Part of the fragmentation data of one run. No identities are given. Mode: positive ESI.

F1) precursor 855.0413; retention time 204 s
314.9954	100
271.0327	29
316.9916	21
310.9925	20
293.0112	19
315.9975	18
583.0220	18
637.0022	16
309.9877	16
272.0302	14
579.9941	11
157.0151	11
156.0096	11
638.0007	10
135.0040	10
585.0276	10
597.0111	10
580.9803	9
586.0240	9
637.0508	9
317.9692	9
425.0141	9
311.1402	8
260.1253	8
765.9825	8
603.0260	8
333.0093	7
566.0520	7
584.0224	7
601.0173	7
319.2252	7
619.9995	7
311.9858	7
566.0000	7
601.0372	7
819.9022	7

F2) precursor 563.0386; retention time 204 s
293.0133	100
295.0094	14
294.0143	12
156.0106	10
363.0104	6
271.0307	6
344.9988	4
311.0257	4
326.9877	4
92.0483	4
346.9955	3
272.0064	3
365.0067	2
124.1116	2
308.9761	2

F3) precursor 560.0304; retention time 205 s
293.0124	100
294.0158	13
271.0310	12
156.0078	7
311.0243	7
157.0160	3
363.0121	2
273.0293	2

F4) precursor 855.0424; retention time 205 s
314.9950	100
293.0170	29
310.9778	22
295.0103	19
271.0390	15
309.9945	14
199.9632	14
724.9920	12
821.3938	12
316.9975	11
312.9766	11
600.0067	11
309.0059	10
580.9948	10
584.9978	10
620.0049	10
209.8133	10
615.0635	10
121.8739	9
315.0444	9
462.4919	9
608.0143	9
94.9715	9
311.9927	9
316.0017	9
782.0089	9
294.0220	9
468.9955	9
634.9664	9
330.9728	8
450.0257	8
618.9792	8
636.9866	8
272.0442	8
312.2526	8
620.9910	8

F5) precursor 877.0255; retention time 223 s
306.9982	100
308.9974	42
329.9888	12
310.0053	11
307.9990	10
156.0077	10
444.8997	9
308.0515	8
133.9872	8
630.9801	7
576.8955	7
200.9707	7
515.9677	7
324.9580	7
399.9215	7
753.1349	7
325.0046	7
340.9713	7
555.9195	6
597.2443	6
310.9953	6
590.9938	6
310.2044	6
514.8936	6
609.0241	6
650.8528	6
819.8217	6
302.0693	6
524.9241	6
688.9135	5
630.9102	5
592.0188	5
603.8938	5
285.0249	5
534.9858	5
434.9724	5

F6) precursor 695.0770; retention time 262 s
659.0978	100
385.0503	52
349.0265	30
333.0624	18
660.1022	12
367.0416	10
311.0768	10
239.0113	10
661.1589	9
662.0934	9
336.9900	9
403.0011	9
233.0470	8
155.0684	8
156.0776	8
661.0815	8
309.1696	8
663.1129	7
463.0100	7
384.1791	7
313.0685	6
369.0168	6
421.0160	6
403.0610	6
223.0927	6
388.1440	6
542.0551	6
661.3839	6
527.9536	6
335.0551	5
523.9692	5
643.2087	5
617.8135	5
670.9783	5
369.0640	5
603.3334	5

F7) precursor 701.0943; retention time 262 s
355.0446	100
333.0637	49
356.0466	17
334.0683	14
357.0376	13
385.0545	6
311.0821	6
386.0538	6
391.0289	5
661.0966	5
141.1448	5
513.5649	5
426.0602	4
663.0995	4
403.0570	4
659.1657	4
393.0204	4
306.2057	4
328.9340	4
429.0237	4
355.1026	4
250.7944	4
350.0355	4
385.1031	4
156.0701	4
325.1199	4
369.0652	4
660.1091	3
335.0685	3
349.0209	3
257.9787	3
312.0845	3
334.9932	3
418.9994	3
184.0729	3
332.2374	3

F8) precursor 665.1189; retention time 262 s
355.0420	100
311.0732	33
645.1135	21
333.0585	15
374.0617	14
352.0402	14
385.0565	14
195.0079	13
358.0434	13
373.0536	13
353.3645	12
447.2347	12
192.8873	12
368.0407	12
210.8168	12
84.0786	11
352.1772	11
355.1305	11
556.4877	11
621.2075	11
661.1077	11
660.1216	11
353.1740	10
623.2703	10
334.0515	10
356.0476	10
141.0149	10
461.0667	10
486.9922	10
509.0115	10
351.0252	9
265.9155	9
403.0529	9
476.9506	9
663.1196	9
396.1190	8

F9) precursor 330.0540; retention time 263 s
156.0758	100
156.0095	67
92.0459	63
212.0308	55
276.0362	52
230.0444	50
108.0430	48
93.0595	44
194.0181	43
311.0816	42
324.2101	39
154.0607	39
201.0726	39
247.9660	37
208.0551	36
246.0976	34
214.0939	33
177.0454	33
195.9779	33
218.0202	33
248.0549	33
285.0288	32
127.0522	31
243.8978	31
124.0077	31
170.0484	30
328.0656	30
211.0362	29
217.1090	29
281.9864	29

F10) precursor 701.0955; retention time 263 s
355.0441	100
333.0625	61
356.0454	19
311.0833	12
334.0622	11
355.1059	10
357.0457	10
681.0876	9
387.0443	9
660.1068	9
154.9570	8
333.1266	8
367.0439	7
385.0484	6
659.1006	6
312.0844	6
347.6963	5
391.0399	5
131.0606	5
156.0080	5
311.8422	5
371.0229	5
663.0975	5
394.3643	5
535.1167	5
415.0172	5
433.0309	5
560.9186	5
332.6977	4
403.0609	4
691.8060	4
486.9922	4
611.9673	4
261.0978	4
358.1938	4
386.0555	4

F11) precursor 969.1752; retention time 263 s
659.1003	100
333.0636	52
355.0472	37
311.0844	28
660.1015	26
661.1010	25
334.0621	20
662.0911	20
681.0891	16
924.0782	14
120.0485	13
724.0779	13
806.1353	13
400.4392	12
717.0345	12
270.1136	11
312.0704	11
736.0770	11
578.0526	11
513.4164	11
657.4685	11
351.0366	10
385.0484	10
515.0434	10
813.1321	10
796.5747	9
806.9652	9
697.0549	9
299.3398	9
332.1649	9
335.0547	9
687.1240	9
655.2990	9
333.1039	8
424.9284	8
684.5784	8

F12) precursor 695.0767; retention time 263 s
659.1042	100
385.0461	53
660.1069	35
661.0941	28
333.0618	19
313.0804	16
82.0998	13
349.0320	13
604.8967	13
681.0742	12
311.0770	11
508.9936	11
662.0945	11
334.0665	11
336.0054	11
385.1616	10
653.0923	10
275.8843	10
404.0124	10
593.0737	10
634.3062	9
357.0323	9
386.0516	9
411.1104	9
307.0097	9
355.0480	9
321.2104	9
584.0566	9
428.9825	8
637.9762	8
367.0406	8
661.0428	8
312.0774	8
356.0330	8
387.0794	8
186.9700	8

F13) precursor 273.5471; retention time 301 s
191.0839	100
233.1319	87
117.0679	39
105.0673	38
205.0998	36
203.0853	32
204.0900	30
179.0827	28
129.0656	27
193.1012	24
155.0869	23
115.0538	19
91.0513	18
158.9265	15
178.0771	15
231.1178	15
118.1243	14
121.1597	13
204.1397	13
228.0847	13
190.1116	13
192.0882	13
194.1011	12
151.8499	12
116.0807	12
128.9820	11
216.1084	11
128.0654	11
141.0739	11
201.2248	11
206.0977	11
233.1653	11
84.9320	11
175.0330	11
217.0958	11
218.1091	11

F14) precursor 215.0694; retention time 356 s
212.1062	100
184.1112	87
156.0780	22
134.9212	15
201.0559	12
93.9015	11
84.9926	11
122.8440	11
202.7818	11
200.8728	10
181.0435	10
58.0877	9
131.9270	9
154.0677	9
167.0717	9
172.0323	9
186.0933	9
103.0121	8
196.1034	8
116.9048	8
149.1384	8
185.1154	8

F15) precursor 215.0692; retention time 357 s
184.1097	100
212.1064	79
156.0802	24
213.1062	18
84.9918	15
196.1221	11
194.0930	9
185.1128	9
190.2132	8
133.9715	8
170.0460	7
186.1284	7
200.1099	7
173.0218	6
174.8333	6
141.9940	6
141.0717	6

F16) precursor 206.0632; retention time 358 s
184.1113	100
196.1139	24
107.0474	22
204.0599	22
148.0802	22
141.0217	21
77.0098	20
197.1118	19
160.1063	19
185.1129	19
175.8885	18
165.1062	18
124.0849	17
84.9905	17
156.0822	14
157.0399	13
204.1366	13
159.1143	11
187.0131	11
184.2317	9

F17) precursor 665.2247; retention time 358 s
352.0924	100
353.0969	23
336.1178	18
354.0902	16
355.1011	6
489.6798	5
258.0708	5
408.0843	4
268.0913	4
155.0038	3
269.0915	3
270.0478	3
519.0564	3
645.1096	3
241.9424	3
353.1437	3
115.9563	3
536.0358	3
485.0237	3
554.7765	3
294.2981	3
337.1230	3
298.8442	2
364.9174	2
230.1333	2
353.0426	2
638.9294	2
294.0969	2
210.0408	2
561.4167	2
565.1486	2
336.0340	2
349.2803	2
357.1969	2
252.2694	2
549.0092	2

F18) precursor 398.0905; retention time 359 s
268.0953	100
334.0956	86
276.0887	78
298.0724	58
316.0844	56
258.0799	30
398.0882	29
317.0884	28
294.1013	27
281.0643	26
259.0815	26
292.0872	23
370.0636	23
346.0915	23
337.1236	20
240.0661	20
336.1218	20
378.0856	19
335.0994	19
280.0629	17
328.0820	16
388.0689	16
269.0963	14
294.1412	14
265.8275	13
300.0826	13
280.0963	12
314.0853	12
342.1139	12
269.1437	12
86.0928	11
277.0956	11
245.0692	11
308.0864	11
234.9349	11
326.0662	10

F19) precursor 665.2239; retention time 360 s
352.0931	100
353.0967	29
336.1221	22
336.3329	8
352.2215	8
460.1265	8
324.2132	8
333.1143	8
424.9032	7
337.1242	7
636.3446	7
411.2469	7
312.9379	7
353.0614	7
136.0013	6
588.0547	6
230.1395	6
354.1454	6
382.1202	6
522.9996	6
263.2863	6
348.1037	6
352.8000	6
601.1664	6
603.9136	6
336.1617	6
292.1639	6
194.9326	5
401.8799	5
565.8484	5
630.2687	5
340.9494	5
648.8869	5
338.1249	5
352.7291	5
352.9606	5

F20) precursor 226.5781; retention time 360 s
184.1118	100
97.9889	54
207.0592	36
134.0103	35
103.0501	32
84.9557	29
115.9980	29
156.0798	28
184.9421	28
196.0694	24
204.0656	22
167.0699	20
213.1087	18
212.1175	9

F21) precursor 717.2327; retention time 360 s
336.1195	100
337.1212	19
420.1010	14
315.1361	11
403.0852	10
575.5104	7
184.0699	7
404.0402	6
97.0968	6
308.3064	6
399.0884	5
424.0923	5
443.9193	5
314.1398	5
406.1993	5
575.8458	5
269.0996	5
693.0919	5
309.2285	5
419.0924	5
562.0718	5
377.0351	5
417.1057	5
446.0284	5
499.1742	5
534.1232	5
408.0684	5
629.0494	5
316.9313	5
500.9434	4
512.9381	4
390.1433	4
404.9702	4
578.5209	4
599.0725	4
229.8229	4

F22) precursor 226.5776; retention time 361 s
212.1054	100
184.1103	65
159.0069	61
116.0016	56
207.0530	55
132.9771	54
163.0277	50
168.9978	49
183.9598	46
97.9933	44
165.0237	43
200.1155	41
182.0934	40
128.9596	39
181.8092	38
213.1021	33
213.1266	32
185.1129	31
84.9962	30
136.9259	30
210.0990	28
98.9846	28
170.0642	25
183.0523	25
214.1174	25
211.1000	24

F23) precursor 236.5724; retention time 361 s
215.0667	100
195.0553	93
97.9943	88
212.1018	76
111.0080	72
135.0389	65
177.0534	61
140.0677	55
172.9454	48
84.9577	47

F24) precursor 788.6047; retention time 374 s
184.0728	100
185.0749	25
441.2811	17
605.5512	17
296.9201	16
165.0618	15
175.0409	15
117.0982	14
313.1389	14
456.9008	13
173.1211	13
384.1947	13
609.0891	13
120.1052	13
534.9237	13
755.0033	13
171.0973	12
603.5239	12
674.2159	12
134.9972	11
606.5554	11
216.9714	11
413.0393	11
186.0768	11
786.5918	11
139.1468	11
308.9599	11
385.1265	11
689.8521	11
215.9934	10
360.8512	10
550.8329	10
658.4426	10
644.9252	10
476.8986	10
528.7030	10

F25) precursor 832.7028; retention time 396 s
184.0711	100
610.1151	14
689.6696	11
724.8970	11
705.0238	11
568.3774	11
810.3234	11
162.0265	10
652.5645	10
688.7198	10
701.0391	10
829.7285	10
551.1691	10
726.5839	10
773.4676	10
578.5261	10
374.2542	9
599.4970	9
413.0314	9
683.7936	9
332.9626	9
360.9495	9
526.3154	9
281.2393	9
811.6707	9
444.1840	8
477.9586	8
502.9842	8
739.1385	8
346.2302	8
486.9793	8
672.3747	8
796.3395	8
635.0928	8
185.0818	8
196.0837	8

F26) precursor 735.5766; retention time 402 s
184.0741	100
462.8690	13
374.9044	13
130.0749	12
617.6112	12
666.9940	12
581.8300	11
377.1633	11
419.8708	11
612.8384	11
505.3320	11
372.0692	11
701.3708	11
388.1599	10
483.1398	9
549.4904	9
229.1308	9
435.2762	9
630.8419	9
472.8572	9
164.0062	9
427.1279	9
637.1083	9
695.4661	9
423.2012	8
399.1795	8
268.9943	8
492.8885	8
591.5367	7
534.0094	7
733.2380	7
346.0269	7
445.0978	7
556.7977	7
525.2716	6
597.4838	6

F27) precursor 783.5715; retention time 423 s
184.0721	100
124.9984	15
723.5098	15
725.5545	15
580.8953	14
185.0748	13
146.9812	12
220.0657	12
399.1595	12
548.2095	12
337.2310	12
504.2287	11
285.9089	11
577.5267	11
599.4824	11
601.5283	11
729.5124	11
431.9232	10
642.5537	10
661.0109	10
422.1181	10
726.6588	10
780.5601	10
168.0377	10
667.4713	9
226.0270	9
281.1892	9
627.5242	9
706.9727	9
176.9926	9
599.5164	9
561.8608	8
600.5049	8
602.0452	8
781.6157	8
233.0228	8

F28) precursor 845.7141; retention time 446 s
184.0723	100
660.6018	30
139.1140	15
788.5085	14
298.0034	14
284.1033	13
534.1285	13
659.5753	13
661.6201	13
183.9434	13
353.2785	12
142.1194	11
504.3535	11
843.1058	11
185.0774	11
186.0795	11
75.8819	11
617.3885	11
704.6645	11
703.6464	10
651.4423	10
517.8940	10
549.2104	10
605.5671	10
753.4744	10
183.1140	10
323.1836	10
697.8738	10
82.9504	9
826.6674	9
204.0829	9
178.0705	9
265.2417	9
728.5459	9
761.5004	9
787.5005	9

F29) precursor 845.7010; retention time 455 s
184.0714	100
185.0761	21
661.6166	15
661.7156	14
798.3149	14
572.7787	13
397.3722	13
659.5962	12
269.0757	12
782.5604	12
798.9554	12
604.5302	12
412.9827	11
783.5587	11
127.1531	11
667.4813	11
268.8801	11
809.6611	11
726.5674	11
119.0248	10
591.5363	10
614.5271	10
194.9995	10
375.9248	10
458.2614	10
708.5378	10
720.8989	10
625.7641	9
790.5606	9
575.4937	9
667.9436	9
146.9830	9
173.0923	9
205.0952	8
121.0919	8
785.5829	8

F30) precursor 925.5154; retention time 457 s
922.0010	100
922.9955	51
542.5229	17
337.2741	17
782.5643	16
922.1545	16
313.2727	15
909.9267	15
435.0149	14
263.2319	14
504.3493	13
204.0887	13
764.1527	13
154.1292	12
340.2897	12
438.9667	12
341.0969	12
537.4509	12
586.7551	12
725.5627	12
585.0902	11
637.9966	11
806.5591	11
565.9535	11
812.7584	11
577.5273	11
170.0693	11
736.0558	11
838.8635	11
711.1121	10
338.2722	10
573.4643	10
140.0652	10
608.8636	10
634.6219	10
677.9944	10

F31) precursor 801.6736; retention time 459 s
184.0710	100
185.0704	16
661.6025	12
164.9903	12
184.1030	12
139.1492	11
103.1230	11
577.5081	10
758.1802	9
472.9436	9
633.5257	9
798.5381	9
438.2381	9
124.9992	9
331.9622	8
277.0214	8
680.5123	8
284.3012	8
600.9970	8
662.6126	8
325.9700	8
786.5920	8
368.3667	7
600.6802	7
659.6077	7
376.0483	7
507.8060	7
583.9223	7
615.5281	7
755.4575	7
323.1909	7
339.2802	7
575.4940	7
186.0796	6
519.2477	6
741.9677	6

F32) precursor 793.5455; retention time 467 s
184.0734	100
185.0810	16
606.5492	15
185.0741	11
418.9506	11
195.0031	11
789.6031	10
123.1202	9
605.5480	9
105.1046	9
275.0958	9
186.0687	9
656.5616	9
651.5169	9
666.4619	9
460.9676	8
364.7852	8
578.5164	8
791.4664	8
623.6078	8
783.6508	8
135.1174	8
429.2584	8
698.9877	8
184.1160	8
550.8422	8
613.5272	8
657.5858	8
649.6375	7
109.0997	7
725.5498	7
726.5461	7
191.9966	7
263.2318	7
543.2405	7
350.9324	7

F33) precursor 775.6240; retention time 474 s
184.0725	100
709.4807	18
91.0512	15
270.0681	15
393.2996	15
103.1190	15
604.5408	15
126.0527	14
186.0735	13
602.5212	13
185.0777	13
487.9319	13
116.0690	12
694.0149	12
635.5791	12
725.5612	12
231.1272	12
294.3159	12
399.2392	12
470.8754	12
540.4092	12
665.2908	12
709.5812	12
176.0234	12
591.5562	12
597.4712	12
205.1922	11
256.1208	11
639.5630	11
433.9046	11
603.5239	11
631.5594	11
195.0275	11
772.5781	11
772.6278	11
436.8495	10

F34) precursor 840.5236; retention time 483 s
184.0722	100
577.5150	45
782.5669	19
578.5281	19
783.5688	19
146.9781	18
784.5527	17
95.0834	17
147.0023	17
782.3771	17
837.6777	17
114.0805	16
780.5953	16
204.0802	16
103.0119	16
318.1965	15
726.5462	15
133.0847	15
579.5386	15
606.6240	15
654.5463	15
576.5196	14
685.9680	14
366.1454	14
109.1059	14
236.9934	14
261.0369	14
286.0434	14
383.9571	14
185.0776	13
728.5999	13
781.6155	13
208.0036	13
282.2903	13
239.2419	13
579.0234	13

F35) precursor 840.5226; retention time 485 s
184.0739	100
782.5681	96
577.5161	50
146.9799	32
778.5974	26
186.0822	24
781.5731	22
723.4829	18
837.6890	18
783.5775	18
135.9621	18
129.0565	17
247.2459	17
209.0024	17
492.1823	17
690.3168	16
579.5226	15
139.8512	15
207.9949	15
552.5043	15
656.5813	15
265.2770	14
547.4602	14
597.4617	14
104.1043	14
313.2690	14
822.6202	14
772.5315	14
543.4807	14
780.5635	14
578.2103	13
579.2624	13
599.5500	13
736.5625	13
780.5736	13
620.8459	13

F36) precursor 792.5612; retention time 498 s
184.0717	100
605.5502	19
185.0752	15
788.6031	8
651.5496	8
606.5552	6
85.1042	5
188.0778	4
158.1956	4
341.3794	4
105.1066	4
124.9983	4
97.0988	4
170.0795	4
120.9650	4
508.4016	4
72.8799	4
108.9709	4
69.9968	4
186.0814	4
790.6086	4
110.1028	4
202.1253	4
265.2467	4
653.5494	4
697.5533	4
192.1893	3
603.5349	3
106.9858	3
121.1115	3
141.0243	3
736.5336	3
126.0012	3
146.9805	3
311.2421	3
341.3059	3

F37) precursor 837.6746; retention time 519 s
184.0713	100
577.5186	33
782.5762	20
780.5679	18
837.6830	15
778.5908	14
186.0729	12
599.5043	12
834.6945	11
282.7648	10
536.7921	10
123.1260	10
331.2057	9
575.4852	9
426.3065	9
795.9131	8
173.0740	8
265.2515	8
578.5251	8
185.0746	8
580.5427	8
656.5764	8
576.5054	8
599.5554	8
671.6377	8
164.0059	7
250.1622	7
715.2740	7
500.3305	7
776.5942	7
329.1576	7
651.5815	7
653.5499	7
769.5859	7
778.6425	7
87.0965	7

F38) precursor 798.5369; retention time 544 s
184.0728	100
661.6159	14
146.9779	13
341.3029	9
192.0010	8
657.5688	7
603.5625	6
783.5657	6
604.5359	6
81.9613	6
753.5716	6
163.1115	6
162.9643	5
185.0792	5
195.0014	5
796.6201	5
203.1755	5
655.5595	5
153.1635	5
676.7276	5
630.5428	5
186.0816	5
655.6409	5
784.5787	5
204.0889	4
295.9690	4
651.5398	4
761.4797	4
680.4861	4
728.5123	4
97.0971	4
529.5450	4
656.2672	4
739.5933	4
757.5115	4
175.1438	4

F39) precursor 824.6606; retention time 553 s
184.0722	100
305.9838	19
264.2666	10
766.5864	8
743.8925	8
756.5240	8
185.0752	8
104.1025	7
320.2642	7
631.6170	7
768.4958	7
710.4456	7
763.5168	6
582.1331	6
808.5773	6
625.5070	6
780.5726	6
470.9579	6
768.5692	6
822.0236	6
291.1363	6
517.2259	6
618.5413	6
764.5977	6
164.9907	6
626.5266	6
661.6174	6
758.5539	6
146.9806	5
813.4628	5
822.5423	5
729.5460	5
755.5837	5
771.4965	5
252.2704	5
671.6029	5

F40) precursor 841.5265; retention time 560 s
184.0717	100
782.5652	27
204.0884	21
724.5178	14
305.9770	12
784.5838	12
725.4899	11
757.5569	11
841.5240	11
723.4832	11
579.5262	10
215.1274	10
185.0746	9
206.0526	9
104.1021	9
699.6227	9
159.9479	9
419.3407	9
780.6196	8
780.5807	8
634.5858	8
527.1675	8
668.4874	8
747.5214	8
227.9073	8
351.0809	8
600.5099	8
267.2654	8
839.6913	8
146.9780	8
387.3019	8
826.6468	8
262.0427	7
321.2421	7
516.1441	7
132.9722	7

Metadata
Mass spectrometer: maXis
Preparation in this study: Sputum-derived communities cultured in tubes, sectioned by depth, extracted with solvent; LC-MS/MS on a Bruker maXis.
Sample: run type: standard
Dataset: 3D WinCF Tubes
